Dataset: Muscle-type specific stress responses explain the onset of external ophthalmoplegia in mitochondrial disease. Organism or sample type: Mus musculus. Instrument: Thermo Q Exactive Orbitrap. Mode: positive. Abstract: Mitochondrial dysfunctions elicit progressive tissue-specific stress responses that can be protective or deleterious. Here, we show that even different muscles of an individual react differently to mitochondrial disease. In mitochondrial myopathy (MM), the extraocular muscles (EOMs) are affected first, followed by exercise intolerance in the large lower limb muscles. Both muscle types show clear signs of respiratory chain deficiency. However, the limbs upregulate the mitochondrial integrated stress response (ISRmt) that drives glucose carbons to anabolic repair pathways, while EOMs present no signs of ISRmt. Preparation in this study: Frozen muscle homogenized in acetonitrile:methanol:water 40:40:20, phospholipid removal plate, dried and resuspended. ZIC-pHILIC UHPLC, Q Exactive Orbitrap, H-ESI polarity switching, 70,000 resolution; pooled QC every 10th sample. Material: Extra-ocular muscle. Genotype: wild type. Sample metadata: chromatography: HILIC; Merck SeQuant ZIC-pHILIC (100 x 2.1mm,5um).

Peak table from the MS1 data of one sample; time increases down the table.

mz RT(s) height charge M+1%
118.093 467 8.7e5 - -
137.039 467 7.7e5 - -
203.049 467 2.2e5 - -
432.172 467 2.1e5 - -
59.795 467 1.5e5 - -
204.115 469 1.3e6 - -
118.121 469 9.4e5 - -
59.684 469 8.0e5 - -
202.119 469 4.6e5 - -
559.150 469 2.5e5 - -
84.081 469 2.3e5 - -
231.160 469 1.9e5 - -
73.028 469 1.4e5 - -
119.083 470 1.7e6 - -
270.085 470 1.2e6 - -
72.081 470 6.5e5 - -
146.081 470 4.4e5 - -
166.107 470 3.5e5 - -
398.166 470 3.4e5 - -
160.062 470 2.4e5 - -
59.796 470 2.1e5 - -
182.102 471 1.7e6 - -
269.076 471 7.4e5 - -
242.158 471 4.4e5 - -
55.029 471 1.7e5 - -
67.029 471 1.7e5 - -
67.271 471 1.6e5 - -
104.053 472 2.2e6 - -
56.050 472 5.1e5 - -
149.117 472 2.8e5 - -
114.066 473 2.1e6 - -
372.151 473 1.5e6 - -
69.045 473 1.1e6 - -
332.164 473 1.1e6 - -
218.211 473 9.5e5 - -
137.081 473 8.6e5 - -
268.104 473 7.1e5 - -
192.159 473 6.2e5 - -
314.146 473 6.1e5 - -
165.076 473 5.8e5 - -
382.147 473 4.2e5 - -
146.118 473 3.7e5 - -
137.004 473 3.5e5 - -
132.077 473 3.3e5 - -
160.097 473 2.6e5 - -
136.062 473 2.2e5 - -
106.049 473 1.5e5 - -
137.050 474 1.7e6 - -
150.056 474 8.8e5 - -
178.072 474 5.9e5 - -
102.055 474 3.9e5 - -
219.142 474 3.9e5 - -
119.093 474 2.6e5 - -
151.058 474 2.6e5 - -
212.118 474 2.0e5 - -
134.031 474 1.5e5 - -
140.047 476 3.3e5 - -
61.011 476 2.9e5 - -
148.043 476 2.8e5 - -
186.112 476 2.3e5 - -
356.156 476 1.8e5 - -
87.026 476 1.5e5 - -
121.040 477 7.9e5 - -
73.065 477 2.1e5 - -
71.049 477 1.1e5 - -
138.054 478 5.3e5 - -
407.131 478 3.7e5 - -
140.143 478 2.8e5 - -
168.123 478 2.4e5 - -
249.147 478 1.6e5 - -
73.016 478 1.4e5 - -
350.103 479 9.1e5 - -
213.123 479 6.7e5 1 16
332.147 479 3.9e5 - -
339.095 479 2.3e5 - -
361.146 479 1.6e5 - -
100.112 479 1.5e5 - -
89.071 479 1.3e5 - -
228.098 480 3.1e5 - -
101.060 480 2.0e5 - -
259.105 480 1.7e5 - -
87.044 480 1.1e5 - -
469.133 481 7.6e5 - -
232.118 481 2.2e5 - -
191.111 481 1.7e5 - -
266.077 481 1.6e5 - -
141.113 481 1.5e5 - -
152.057 481 1.4e5 - -
83.049 481 1.2e5 - -
222.149 481 1.1e5 - -
74.060 483 2.7e5 - -
248.138 483 2.4e5 - -
102.066 483 1.0e5 - -
61.040 484 2.1e6 - -
60.058 484 5.9e5 - -
401.097 484 3.8e5 - -
261.144 484 3.5e5 - -
218.079 484 2.6e5 - -
239.008 484 1.6e5 - -
212.104 485 5.6e5 - -
304.115 485 5.0e5 - -
182.048 485 1.9e5 - -
203.056 485 1.6e5 - -
185.117 485 1.6e5 - -
222.170 485 9.0e4 - -
194.048 486 2.8e5 - -
133.072 486 2.3e5 - -
382.147 486 1.1e5 - -
405.142 487 5.6e5 1 22
176.092 487 1.2e5 - -
158.118 487 1.1e5 - -
239.128 487 9.6e4 - -
190.107 488 1.6e6 - -
146.060 488 1.0e6 1 10
102.128 488 2.3e5 - -
199.063 488 2.1e5 - -
85.028 488 1.7e5 - -
331.002 488 1.5e5 - -
205.087 488 1.1e5 - -
180.159 488 9.6e4 - -
214.180 488 9.3e4 - -
430.157 490 1.3e6 1 18
144.982 490 6.9e5 - -
175.189 490 6.1e5 - -
329.005 490 3.8e5 - -
223.034 490 2.5e5 - -
257.124 490 1.7e5 - -
160.076 490 1.3e5 - -
158.081 490 1.1e5 - -
307.044 491 1.6e6 - -
159.092 491 5.9e5 - -
175.071 491 3.4e5 - -
130.065 491 1.5e5 - -
203.139 491 9.6e4 - -
144.081 492 8.6e5 - -
170.060 492 7.2e5 - -
227.114 492 4.3e5 - -
118.065 492 2.4e5 - -
158.045 492 1.9e5 - -
212.087 492 1.4e5 - -
205.107 492 1.4e5 - -
142.086 492 1.2e5 - -
409.186 493 2.0e5 - -
143.073 493 1.6e5 - -
284.134 494 7.7e5 - -
416.185 494 3.7e5 - -
575.124 494 2.9e5 - -
118.082 494 2.8e5 - -
119.083 494 1.8e5 - -
196.108 494 1.7e5 - -
169.086 494 1.2e5 - -
390.132 494 1.2e5 - -
146.060 495 1.0e6 - -
327.008 495 4.0e5 - -
286.114 495 1.7e5 - -
206.094 495 1.2e5 - -
243.053 495 1.1e5 - -
190.078 495 9.0e4 - -
61.040 497 1.6e6 - -
291.070 497 7.0e5 1 11
295.129 497 2.6e5 - -
142.065 497 1.6e5 - -
215.094 497 1.5e5 - -
267.107 497 1.0e5 - -
155.010 498 5.3e5 - -
177.087 498 4.2e5 - -
315.158 498 4.1e5 - -
308.047 498 2.1e5 - -
256.165 498 1.3e5 - -
423.183 498 1.0e5 - -
275.160 499 3.3e5 - -
212.084 499 2.3e5 - -
631.122 499 2.2e5 1 25
320.207 499 1.6e5 - -
153.041 500 8.4e5 - -
127.050 500 6.6e5 - -
112.087 500 2.8e5 - -
309.042 500 1.3e5 - -
139.070 500 1.0e5 - -
171.138 500 1.0e5 - -
173.092 501 8.7e5 1 9
172.037 501 1.8e5 - -
225.116 501 1.6e5 - -
262.069 501 9.0e4 - -
200.103 502 1.2e5 - -
250.051 504 6.6e5 - -
486.194 504 5.2e5 1 20
223.108 504 3.9e5 - -
229.166 504 1.1e5 - -
224.113 505 1.7e6 - -
112.050 505 1.1e6 - -
236.164 505 5.0e5 - -
234.077 505 4.2e5 - -
245.161 505 2.2e5 - -
292.175 505 2.1e5 - -
192.160 506 5.3e5 - -
268.104 506 3.8e5 - -
246.206 506 2.0e5 - -
144.066 506 1.4e5 - -
167.107 506 1.3e5 - -
236.149 506 1.3e5 - -
60.058 507 4.9e5 - -
220.118 507 3.5e5 - -
188.092 507 1.9e5 - -
130.061 507 1.5e5 - -
512.174 508 9.6e5 1 20
208.133 509 9.1e4 - -
240.142 511 2.1e5 - -
212.087 511 1.5e5 - -
130.106 511 8.8e4 - -
193.097 512 1.6e5 - -
237.168 512 1.2e5 - -
461.199 513 2.8e5 1 32
302.146 513 2.0e5 - -
130.050 513 2.0e5 - -
429.201 513 1.9e5 - -
201.087 513 1.7e5 - -
104.107 513 1.4e5 - -
239.139 514 1.4e6 - -
138.066 514 9.9e5 - -
174.149 514 9.3e5 - -
455.180 514 6.2e5 1 20
266.075 514 5.5e5 - -
178.107 514 4.8e5 - -
150.112 514 4.3e5 - -
188.128 514 4.2e5 - -
222.113 514 3.8e5 - -
162.112 514 2.7e5 - -
184.170 514 2.4e5 - -
215.128 514 1.5e5 - -
348.170 514 1.1e5 - -
217.155 514 1.0e5 - -
176.071 514 9.1e4 - -
251.054 514 9.0e4 - -
282.049 515 6.6e5 - -
260.113 515 2.2e5 - -
74.024 515 1.4e5 - -
245.090 515 1.3e5 - -
171.102 515 1.1e5 - -
216.123 515 9.4e4 - -
229.166 515 9.3e4 - -
204.134 516 2.0e5 - -
476.225 516 1.0e5 - -
129.102 518 1.0e6 - -
278.123 518 3.0e5 - -
113.054 518 1.6e5 - -
229.145 518 1.3e5 - -
299.258 518 1.0e5 - -
61.040 519 2.1e6 - -
148.097 519 1.5e6 1 9
218.211 519 1.0e6 - -
69.045 519 9.9e5 - -
192.159 519 5.4e5 - -
268.104 519 4.6e5 - -
132.077 519 3.7e5 - -
338.342 519 2.3e5 - -
246.206 519 2.0e5 - -
175.152 519 1.2e5 - -
391.284 519 1.1e5 - -
118.082 520 5.3e5 - -
240.095 520 4.6e5 1 15
104.067 520 1.4e5 - -
149.023 520 1.4e5 - -
265.138 521 4.8e5 - -
222.097 521 3.1e5 - -
139.073 521 2.5e5 - -
367.143 521 2.2e5 1 37
322.187 521 2.1e5 - -
258.108 521 1.1e5 - -
189.123 521 1.1e5 - -
256.069 522 4.3e5 - -
203.139 522 2.6e5 - -
70.065 522 1.4e5 - -
318.131 522 9.6e4 - -
113.035 522 9.4e4 - -
339.176 523 1.3e5 - -
117.102 523 1.2e5 - -
118.072 523 1.1e5 - -
204.087 525 4.8e5 - -
146.980 525 3.1e5 - -
55.055 525 2.7e5 - -
168.069 525 1.7e5 - -
186.076 525 1.5e5 - -
385.255 525 9.5e4 - -
247.129 525 8.9e4 - -
214.091 526 1.5e6 - -
118.082 526 1.1e6 - -
118.090 526 8.1e5 1 13
147.047 526 4.5e5 - -
244.129 526 4.3e5 - -
147.076 526 3.1e5 - -
212.085 526 2.5e5 - -
118.121 526 2.4e5 - -
193.134 526 2.1e5 - -
267.059 526 1.5e5 - -
198.113 526 1.1e5 - -
212.109 526 1.0e5 - -
164.074 527 4.8e5 - -
119.083 527 4.6e5 - -
356.218 527 4.2e5 1 23
329.174 527 3.3e5 - -
128.071 527 3.0e5 - -
243.134 527 1.1e5 - -
378.133 528 4.0e5 - -
96.081 528 2.3e5 - -
386.166 528 1.1e5 - -
73.078 528 9.3e4 - -
273.048 529 6.2e5 - -
159.113 529 5.6e5 - -
194.118 529 5.0e5 - -
207.098 529 2.5e5 - -
212.087 529 1.9e5 - -
80.049 529 1.4e5 - -
374.214 529 1.2e5 - -
203.103 530 4.8e5 - -
162.076 530 3.4e5 - -
261.144 530 2.6e5 - -
212.105 530 2.3e5 - -
248.124 530 2.3e5 - -
235.165 530 1.7e5 - -
314.138 530 1.4e5 - -
196.080 530 1.2e5 - -
256.175 530 1.1e5 - -
225.116 530 1.1e5 - -
308.091 530 9.9e4 - -
198.124 532 2.1e6 1 9
140.143 532 1.6e6 - -
352.171 532 6.0e5 1 25
257.074 532 3.4e5 - -
118.099 532 1.6e5 - -
72.083 532 1.6e5 - -
279.159 532 1.1e5 - -
59.049 532 8.9e4 - -
152.057 533 5.9e5 - -
119.092 533 1.4e5 - -
118.053 533 1.3e5 - -
118.102 533 9.4e4 - -
59.065 533 9.1e4 - -
84.081 534 6.5e5 - -
118.092 534 5.2e5 - -
103.050 534 3.0e5 - -
154.134 534 2.6e5 - -
59.063 534 2.5e5 - -
334.186 534 2.0e5 - -
210.089 534 1.1e5 - -
226.107 534 9.2e4 - -
235.092 535 3.3e5 - -
288.203 535 3.1e5 - -
338.155 535 1.3e5 - -
343.162 535 1.2e5 - -
364.171 535 1.2e5 - -
254.139 535 1.2e5 - -
260.197 535 1.1e5 - -
56.062 535 1.1e5 - -
228.123 535 1.0e5 - -
116.240 535 1.0e5 - -
116.140 536 2.7e5 - -
116.111 537 1.4e6 - -
341.174 537 2.8e5 - -
195.088 537 2.1e5 - -
141.147 537 1.8e5 - -
199.096 537 1.2e5 - -
168.066 537 9.6e4 - -
786.163 539 6.8e5 1 30
354.079 539 5.3e5 - -
430.157 539 3.2e5 - -
81.070 539 1.4e5 - -
354.238 539 1.2e5 - -
210.170 539 1.1e5 - -
309.227 539 9.9e4 - -
215.128 539 9.0e4 - -
483.102 540 2.0e5 - -
234.133 540 1.9e5 - -
58.064 540 1.7e5 - -
335.110 540 1.7e5 - -
82.065 540 8.8e4 - -
327.194 541 1.4e5 - -
181.086 541 9.1e4 - -
70.065 542 1.3e6 - -
192.069 542 6.2e5 - -
282.146 542 4.3e5 - -
218.102 542 2.3e5 - -
56.062 542 1.5e5 - -
457.111 542 1.1e5 - -
187.108 542 9.0e4 - -
166.072 543 5.0e5 - -
123.040 543 3.3e5 - -
215.139 543 2.1e5 - -
326.123 543 1.7e5 - -
60.045 543 1.6e5 - -
277.089 543 1.4e5 - -
146.118 543 1.1e5 - -
272.134 543 1.0e5 - -
293.063 543 1.0e5 - -
142.123 543 1.0e5 - -
140.107 543 9.3e4 - -
117.067 543 8.9e4 - -
115.050 544 5.9e5 - -
344.134 544 3.6e5 - -
116.095 544 2.3e5 - -
